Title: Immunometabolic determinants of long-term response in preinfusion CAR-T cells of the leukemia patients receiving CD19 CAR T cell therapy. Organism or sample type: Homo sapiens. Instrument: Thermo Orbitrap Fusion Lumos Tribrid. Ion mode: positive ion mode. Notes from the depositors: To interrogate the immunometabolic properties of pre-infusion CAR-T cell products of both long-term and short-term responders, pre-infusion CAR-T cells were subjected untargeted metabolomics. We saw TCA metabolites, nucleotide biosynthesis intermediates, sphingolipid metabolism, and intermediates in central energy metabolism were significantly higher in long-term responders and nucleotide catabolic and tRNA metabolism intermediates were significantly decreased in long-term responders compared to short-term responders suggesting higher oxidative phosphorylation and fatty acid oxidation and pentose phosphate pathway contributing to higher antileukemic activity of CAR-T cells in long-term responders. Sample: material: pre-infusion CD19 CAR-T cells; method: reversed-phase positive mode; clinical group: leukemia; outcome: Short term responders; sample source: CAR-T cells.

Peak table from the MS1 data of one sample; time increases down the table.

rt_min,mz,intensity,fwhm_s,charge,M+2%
4.43,1257.369,3.0e5,3,-,-
4.43,614.070,3.0e5,5,-,-
4.43,138.014,2.9e5,2,-,-
4.43,137.931,2.8e5,2,-,-
4.43,137.987,2.8e5,4,-,-
4.43,837.588,2.7e5,2,-,-
4.43,1258.868,2.7e5,4,-,-
4.43,202.089,2.5e5,6,-,-
4.43,1004.092,2.4e5,5,-,-
4.43,110.434,2.3e5,3,-,-
4.43,110.367,2.3e5,4,-,-
4.43,538.164,2.1e5,16,-,-
4.44,619.069,1.4e6,3,2,-
4.44,707.362,1.2e6,2,-,-
4.44,716.367,1.1e6,3,-,-
4.44,626.698,1.0e6,4,-,-
4.44,707.934,1.0e6,3,-,-
4.44,714.504,1.0e6,2,-,-
4.44,1001.911,9.5e5,3,-,-
4.44,707.647,7.6e5,3,-,-
4.44,997.902,7.2e5,3,-,-
4.44,1002.308,7.1e5,3,-,-
4.44,1001.303,7.0e5,5,-,-
4.44,623.568,6.8e5,3,-,-
4.44,714.647,6.5e5,3,-,-
4.44,833.421,6.5e5,4,1,-
4.44,618.942,6.3e5,5,2,-
4.44,678.924,6.3e5,3,-,-
4.44,695.502,6.1e5,3,-,-
4.44,714.790,5.9e5,3,-,-
4.44,679.067,5.3e5,5,-,-
4.44,997.502,5.2e5,2,-,-
4.44,820.587,5.0e5,5,2,-
4.44,791.912,5.0e5,5,3,-
4.44,833.587,4.7e5,3,-,-
4.44,625.568,4.6e5,2,-,-
4.44,716.932,4.2e5,2,-,-
4.44,699.648,4.1e5,7,-,-
4.44,626.948,4.1e5,6,-,-
4.44,612.315,4.0e5,2,-,-
4.44,617.443,3.6e5,3,-,-
4.44,699.788,3.5e5,6,-,-
4.44,717.075,3.5e5,3,1,-
4.44,618.818,3.4e5,5,-,-
4.44,612.186,3.2e5,3,-,-
4.44,820.917,3.1e5,3,-,-
4.44,839.088,3.1e5,3,1,-
4.44,825.085,3.1e5,3,3,-
4.44,818.252,3.1e5,5,3,-
4.44,836.912,3.1e5,2,2,-
4.44,1256.615,3.0e5,3,-,-
4.44,594.560,2.7e5,2,-,-
4.44,715.078,2.6e5,5,-,-
4.44,719.936,2.5e5,6,-,-
4.44,1266.121,2.1e5,4,-,-
4.44,110.392,1.9e5,2,-,-
4.44,684.203,1.8e5,9,-,-
4.44,1257.117,1.7e5,6,-,-
4.45,1001.709,9.1e5,4,-,-
4.45,721.943,7.7e5,5,-,-
4.45,703.933,5.8e5,3,-,-
4.45,714.218,5.1e5,5,1,-
4.45,841.595,4.6e5,5,3,-
4.45,841.430,4.1e5,3,3,-
4.45,816.080,3.9e5,4,-,-
4.45,611.938,2.6e5,4,-,-
4.45,611.185,2.6e5,4,-,-
4.45,718.791,2.4e5,3,-,-
4.45,700.073,2.3e5,4,-,-
4.45,116.071,1.8e5,93,-,-
4.46,721.656,1.1e6,5,-,-
4.46,834.592,1.1e6,4,3,-
4.46,631.575,1.0e6,3,-,-
4.46,721.512,8.6e5,3,-,-
4.46,705.220,6.4e5,4,-,-
4.46,1252.871,6.2e5,4,-,-
4.46,714.932,5.9e5,5,-,-
4.46,719.221,5.5e5,5,-,-
4.46,631.700,5.1e5,5,-,-
4.46,627.072,5.1e5,4,-,-
4.46,626.196,5.0e5,3,-,-
4.46,722.086,4.5e5,3,-,-
4.46,631.827,4.4e5,3,-,-
4.46,1010.113,4.3e5,2,-,-
4.46,622.196,4.3e5,5,-,-
4.46,617.570,4.2e5,4,-,-
4.46,631.952,4.0e5,5,-,-
4.46,823.089,3.9e5,5,-,-
4.46,677.352,3.9e5,4,-,-
4.46,719.509,3.6e5,3,-,-
4.46,1009.713,3.5e5,2,-,-
4.46,720.511,3.3e5,6,-,-
4.46,608.190,2.1e5,5,-,-
4.47,721.799,9.9e5,3,-,-
4.47,1001.508,8.5e5,4,1,-
4.47,719.366,3.3e5,5,-,-
4.47,295.165,3.1e5,2,-,-
4.47,838.924,3.1e5,3,1,-
4.48,631.450,3.1e5,6,-,-
4.48,629.572,3.1e5,5,-,-
4.48,223.049,3.0e5,5,-,-
4.48,719.653,2.9e5,3,-,-
4.48,517.171,2.9e5,5,-,-
4.48,250.032,2.4e5,5,-,-
4.48,380.057,2.1e5,5,-,-
4.49,248.031,1.4e6,4,-,-
4.49,327.133,1.1e6,3,-,-
4.49,495.189,1.0e6,3,-,-
4.49,359.083,5.3e5,4,-,-
4.49,367.091,3.4e5,4,-,-
4.49,137.046,2.9e5,4,-,-
4.49,172.059,2.7e5,3,-,-
4.49,140.068,2.6e5,3,-,-
4.49,252.002,2.6e5,5,-,-
4.49,510.153,2.3e5,2,-,-
4.49,677.639,2.3e5,3,-,-
4.49,992.908,2.0e5,5,-,-
4.49,125.538,1.8e5,4,-,-
4.50,549.289,1.3e6,3,3,-
4.50,135.075,1.1e6,3,-,-
4.50,106.076,8.4e5,3,-,-
4.50,117.064,8.1e5,3,-,-
4.50,549.734,7.0e5,2,-,-
4.50,549.177,5.3e5,3,-,-
4.50,703.794,4.9e5,2,-,-
4.50,153.085,4.5e5,3,-,-
4.50,787.373,3.8e5,4,-,-
4.50,342.107,3.4e5,3,-,-
4.50,178.281,3.2e5,3,-,-
4.50,787.516,2.8e5,5,-,-
4.50,144.081,2.6e5,2,-,-
4.50,616.070,2.3e5,3,-,-
4.50,289.035,2.2e5,5,-,-
4.50,999.103,2.0e5,7,-,-
4.50,441.087,2.0e5,4,-,-
4.50,348.124,1.9e5,3,-,-
4.50,357.071,1.8e5,5,-,-
4.51,1234.388,1.1e6,3,-,-
4.51,711.943,9.5e5,3,-,-
4.51,1240.384,6.2e5,3,2,-
4.51,593.906,3.5e5,2,-,-
4.51,146.060,3.5e5,3,-,-
4.51,918.100,3.0e5,5,-,-
4.51,1240.133,2.7e5,4,2,-
4.51,216.081,2.3e5,5,-,-
4.51,381.065,2.0e5,5,-,-
4.51,628.328,2.0e5,6,-,-
4.52,712.087,1.1e6,3,-,-
4.52,623.076,7.8e5,3,-,-
4.52,622.951,4.8e5,4,-,-
4.52,365.092,4.3e5,6,-,-
4.52,830.432,4.1e5,4,2,-
4.52,711.656,3.7e5,3,-,-
4.52,996.517,3.7e5,3,-,-
4.52,717.947,3.6e5,2,-,-
4.52,227.176,3.1e5,3,-,-
4.52,831.098,2.8e5,2,-,-
4.52,833.090,2.6e5,5,-,-
4.52,918.266,2.6e5,5,-,-
4.52,787.086,2.4e5,3,-,-
4.52,837.269,2.3e5,3,-,-
4.52,351.103,2.2e5,5,-,-
4.52,619.947,1.8e5,4,-,-
4.53,131.118,1.4e6,10,-,-
4.53,232.059,5.3e5,6,-,-
4.53,713.936,5.3e5,3,-,-
4.53,714.078,4.3e5,4,-,-
4.53,996.914,2.9e5,4,-,-
4.53,717.804,2.8e5,3,-,-
4.53,786.165,2.5e5,9,-,-
4.53,1030.272,2.3e5,3,-,-
4.53,1245.144,2.1e5,2,2,-
4.53,1030.473,1.9e5,4,-,-
4.54,832.756,5.3e5,4,-,-
4.54,832.923,3.2e5,7,-,-
4.54,458.309,2.2e5,3,-,-
4.54,229.658,2.1e5,2,-,-
4.54,152.107,2.1e5,3,-,-
4.54,718.369,1.8e5,4,-,-
4.55,1062.939,8.3e5,3,2,-
4.55,1030.671,2.1e5,3,-,-
4.56,677.888,4.2e5,3,2,-
4.57,948.709,3.2e5,3,-,-
4.57,759.369,2.1e5,3,-,-
4.57,452.261,2.0e5,4,-,-
4.57,948.460,1.9e5,3,2,-
4.57,283.175,8.4e5,3,1,-
4.57,300.202,7.5e5,3,-,-
4.57,758.969,1.8e5,4,-,-
4.58,230.098,7.8e5,3,-,-
4.58,207.113,5.6e5,4,-,-
4.58,162.111,4.2e5,3,-,-
4.58,209.113,3.5e5,3,-,-
4.58,713.077,3.5e5,6,-,-
4.58,231.170,2.1e5,3,-,-
4.58,104.058,1.8e5,4,-,-
4.58,144.066,1.7e5,75,-,-
4.59,713.506,1.3e6,5,-,-
4.59,832.089,1.1e6,7,2,-
4.59,831.755,4.0e5,5,-,-
4.59,624.193,3.2e5,3,2,-
4.59,998.905,3.1e5,9,-,-
4.59,624.570,2.7e5,9,-,-
4.59,143.040,2.1e5,76,-,-
4.60,831.922,9.7e5,4,3,-
4.60,713.650,9.3e5,8,-,-
4.60,713.220,8.7e5,4,-,-
4.60,832.423,8.0e5,8,-,-
4.60,998.705,4.7e5,3,-,-
4.60,1247.628,4.1e5,3,-,-
4.60,538.782,3.3e5,3,-,-
4.60,624.069,1.9e5,2,-,-
4.61,713.793,7.8e5,7,-,-
4.61,624.444,4.0e5,3,-,-
4.61,624.319,3.1e5,4,-,-
4.61,538.531,3.0e5,2,2,-
4.61,743.382,2.9e5,2,3,-
4.61,548.804,2.5e5,3,2,-
4.61,297.154,2.1e5,3,-,-
4.61,143.997,1.8e5,160,-,-
4.62,114.091,3.7e5,3,-,-
4.62,314.181,3.0e5,3,-,-
4.62,489.616,3.0e5,3,3,-
4.62,261.145,3.0e5,3,-,-
4.64,474.234,2.0e5,3,3,-
4.65,125.986,5.1e5,13,-,-
4.65,145.035,1.7e5,60,-,-
4.66,113.964,8.6e5,11,-,-
4.66,209.138,2.3e5,3,-,-
4.67,182.109,4.8e5,3,1,-
4.67,136.103,2.1e5,3,-,-
4.68,709.654,4.2e5,4,-,-
4.68,827.428,2.7e5,5,-,-
4.68,992.912,1.8e5,4,-,-
4.68,620.823,1.8e5,4,-,-
4.69,709.511,4.9e5,4,-,-
4.69,709.368,3.1e5,4,-,-
4.69,827.595,2.9e5,4,-,-
4.70,705.371,2.6e5,3,-,-
4.70,168.147,2.2e5,3,-,-
4.70,620.948,2.0e5,4,-,-
4.71,344.228,8.8e5,3,1,-
4.71,327.201,4.5e5,3,1,-
4.73,188.093,8.2e5,3,-,-
4.73,121.084,4.8e5,4,-,-
4.74,113.107,3.8e5,9,-,-
4.74,141.091,2.3e5,13,-,-
4.76,358.207,4.1e5,3,-,-
4.77,125.986,5.9e5,167,-,-
4.77,246.170,3.0e5,3,-,-
4.79,129.066,2.2e5,129,-,-
4.80,150.091,5.6e5,18,-,-
4.80,115.086,3.7e5,5,-,-
4.81,121.084,4.9e5,3,-,-
4.81,141.066,3.8e5,86,-,-
4.81,125.036,3.6e5,84,-,-
4.81,372.186,2.0e5,3,-,-
4.82,388.254,1.2e6,3,1,-
4.82,360.061,4.9e5,3,-,-
4.82,174.149,4.7e5,5,-,-
4.82,371.228,3.2e5,3,1,-
4.82,365.016,2.8e5,3,-,-
4.83,343.034,4.4e5,3,-,-
4.85,249.143,7.2e5,3,1,-
4.85,115.086,3.4e5,3,-,-
4.85,245.186,2.1e5,3,-,-
4.85,718.587,1.9e5,2,-,-
4.87,113.964,8.1e5,4,-,-
4.88,402.233,3.3e5,3,-,-
4.90,113.964,7.5e5,5,-,-
4.90,113.107,3.4e5,3,-,-
4.90,139.050,2.0e5,69,-,-
4.92,124.076,2.9e5,8,-,-
4.93,432.280,9.9e5,3,1,-
4.93,814.442,8.7e5,3,2,-
4.93,543.297,8.3e5,3,3,-
4.93,415.254,2.1e5,3,-,-
4.93,416.213,1.8e5,4,-,-
4.94,220.133,2.2e5,3,-,-
4.95,340.260,3.6e5,3,-,-
4.95,180.066,2.4e5,3,-,-
4.95,245.186,1.7e5,3,-,-
4.98,125.060,3.1e5,5,-,-
4.98,446.260,2.6e5,4,-,-
5.00,113.107,3.6e5,6,-,-
5.02,334.222,2.0e5,3,-,-
5.03,476.306,1.1e6,3,1,-
5.03,215.126,1.8e5,4,-,-
5.04,113.964,7.0e5,6,-,-
5.04,460.239,1.9e5,3,-,-
5.08,490.286,2.5e5,3,-,-
5.08,202.216,1.7e5,3,-,-
5.09,649.359,1.0e6,3,2,-
5.12,520.333,8.8e5,3,1,-
5.13,115.086,3.5e5,148,-,-
5.14,113.964,6.9e5,80,-,-
5.14,504.265,3.0e5,3,-,-
5.15,692.875,3.6e5,3,2,-
5.15,950.162,1.7e5,3,3,-
5.16,216.196,4.5e5,5,-,-
5.16,261.143,3.0e5,3,-,-
5.18,183.102,3.6e5,6,-,-
5.18,534.312,2.1e5,3,1,-
5.18,1123.081,2.0e5,4,-,-
5.18,832.008,1.9e5,2,-,-
5.18,831.841,1.9e5,2,-,-
5.19,453.344,5.2e5,3,1,-
5.19,1102.157,4.2e5,3,3,-
5.19,202.216,3.5e5,4,-,-
5.19,768.007,2.5e5,3,-,-
5.19,1011.073,2.2e5,2,-,-
5.19,1122.856,1.9e5,5,-,-
5.19,1122.967,1.8e5,3,-,-
5.19,767.931,1.8e5,3,-,-
5.19,831.923,1.7e5,2,-,-
5.20,564.359,7.2e5,3,1,-
5.20,223.154,2.4e5,2,-,-
5.20,1010.772,2.2e5,4,-,-
5.21,240.181,1.1e6,3,-,-
5.21,711.937,7.4e5,4,-,-
5.21,830.925,2.1e5,3,-,-
5.21,170.117,1.7e5,3,-,-
5.22,830.592,1.2e6,2,-,-
5.22,766.623,8.6e5,2,-,-
5.22,766.778,8.6e5,3,1,-
5.22,830.508,8.3e5,3,-,-
5.22,712.008,7.9e5,3,-,-
5.22,766.701,7.6e5,3,-,-
5.22,712.151,6.5e5,3,1,-
5.22,766.932,6.0e5,3,-,-
5.22,712.223,6.0e5,4,-,-
5.22,830.425,5.9e5,4,3,-
5.22,905.917,5.9e5,2,-,-
5.22,906.190,5.9e5,3,-,-
5.22,1106.895,5.6e5,2,-,-
5.22,905.825,5.4e5,3,-,-
5.22,996.407,5.4e5,3,-,-
5.22,830.341,4.9e5,4,3,-
5.22,996.307,4.5e5,4,2,-
5.22,906.008,4.5e5,3,-,-
5.22,711.865,4.4e5,4,2,-
5.22,1107.230,4.4e5,4,-,-
5.22,1107.007,4.2e5,3,3,-
5.22,996.507,4.0e5,4,-,-
5.22,830.842,4.0e5,2,-,-
5.22,906.099,3.7e5,3,-,-
5.22,766.546,3.7e5,4,-,-
5.22,996.608,3.7e5,2,-,-
5.22,664.742,3.6e5,3,-,-
5.22,767.086,3.5e5,3,-,-
5.22,905.735,3.4e5,3,-,-
5.22,1245.382,3.2e5,4,-,-
5.22,818.948,3.1e5,3,2,-
5.22,1023.556,3.0e5,2,-,-
5.22,996.207,2.9e5,3,2,-
5.22,1023.431,2.9e5,4,-,-
5.22,116.107,2.8e5,11,-,-
5.22,664.474,2.7e5,4,3,-
5.22,295.115,2.6e5,4,-,-
5.22,1106.783,2.6e5,4,3,-
5.22,664.675,2.6e5,5,-,-
5.22,906.282,2.6e5,3,-,-
5.22,290.160,2.2e5,3,-,-
5.22,664.608,2.2e5,5,-,-
5.22,711.794,2.0e5,4,-,-
5.22,766.468,1.9e5,3,-,-
5.22,996.909,1.7e5,2,-,-
5.23,766.855,8.9e5,3,1,-
5.23,659.826,7.7e5,4,-,-
5.23,659.672,5.7e5,3,-,-
5.23,712.079,5.3e5,4,-,-
5.23,744.681,5.3e5,2,-,-
5.23,744.772,4.7e5,3,-,-
5.23,178.283,4.7e5,3,-,-
5.23,909.830,3.9e5,4,-,-
5.23,744.590,3.8e5,2,-,-
5.23,1428.109,3.7e5,3,3,-
5.23,909.940,3.7e5,3,3,-
5.23,1023.807,3.2e5,2,-,-
5.23,830.257,3.1e5,4,-,-
5.23,548.292,2.8e5,3,-,-
5.23,819.148,2.8e5,5,-,-
5.23,766.391,2.7e5,3,-,-
5.23,744.954,2.6e5,4,-,-
5.23,704.890,2.2e5,3,-,-
5.23,1428.944,1.8e5,3,-,-
5.23,1023.681,1.7e5,4,-,-
5.24,714.977,1.3e6,3,-,-
5.24,952.299,1.3e6,3,3,-
5.24,1071.335,1.2e6,4,2,-
5.24,769.243,1.1e6,4,-,-
5.24,705.057,1.0e6,4,-,-
5.24,769.061,1.0e6,4,-,-
5.24,705.140,9.4e5,4,-,-
5.24,857.872,8.5e5,3,-,-
5.24,1071.961,8.4e5,3,-,-
5.24,1224.382,7.7e5,4,-,-
5.24,857.069,7.0e5,3,1,-
5.24,845.966,6.7e5,4,-,-
5.24,714.393,6.5e5,3,-,-
